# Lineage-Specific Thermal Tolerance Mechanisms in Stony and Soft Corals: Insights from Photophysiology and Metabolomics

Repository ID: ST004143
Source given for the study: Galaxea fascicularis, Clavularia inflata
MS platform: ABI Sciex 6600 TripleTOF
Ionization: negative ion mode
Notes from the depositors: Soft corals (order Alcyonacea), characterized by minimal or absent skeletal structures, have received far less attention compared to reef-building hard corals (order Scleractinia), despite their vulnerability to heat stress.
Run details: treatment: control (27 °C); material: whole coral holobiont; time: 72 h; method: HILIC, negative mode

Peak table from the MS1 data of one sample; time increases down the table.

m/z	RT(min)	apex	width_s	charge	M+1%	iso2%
398.822	5.43	7.0e3	8	-	-	-
256.939	5.43	4.8e3	13	-	-	-
438.772	5.43	4.4e3	9	-	-	-
472.001	5.43	2.1e3	4	-	-	-
418.809	5.43	2.0e3	14	-	-	-
400.817	5.43	1.7e3	8	-	-	-
470.022	5.43	1.6e3	3	-	-	-
162.948	5.43	1.6e3	8	-	-	-
297.895	5.43	1.5e3	5	-	-	-
596.757	5.43	1.5e3	6	-	-	-
676.641	5.43	1.5e3	9	-	-	-
694.737	5.43	1.5e3	6	-	-	-
712.610	5.44	3.9e3	6	-	-	-
476.729	5.44	3.3e3	9	-	-	-
514.683	5.44	3.1e3	10	-	-	-
606.851	5.44	2.8e3	4	-	-	-
452.894	5.44	2.7e3	7	-	-	-
650.596	5.44	2.5e3	7	-	-	-
338.936	5.44	2.4e3	10	1	21	36
614.644	5.44	2.2e3	10	-	-	-
850.526	5.44	1.9e3	8	-	-	-
568.648	5.44	1.8e3	6	-	-	-
726.665	5.44	1.7e3	5	-	-	-
908.560	5.44	1.6e3	6	-	-	-
614.764	5.44	1.6e3	7	-	-	-
654.693	5.44	1.5e3	6	-	-	-
890.693	5.44	1.5e3	6	-	-	-
490.854	5.45	2.7e4	5	1	13	67
448.844	5.45	2.5e4	6	1	8	40
588.831	5.45	2.3e4	5	1	13	76
530.789	5.45	1.9e4	6	1	11	-
160.949	5.45	1.8e4	9	-	-	-
546.820	5.45	1.7e4	5	1	10	50
506.886	5.45	1.7e4	5	1	12	42
628.765	5.45	1.5e4	5	1	15	-
374.771	5.45	1.3e4	9	-	-	-
688.797	5.45	1.2e4	5	1	15	-
352.942	5.45	1.2e4	5	1	10	-
390.803	5.45	1.1e4	8	-	-	-
644.798	5.45	1.1e4	5	1	14	63
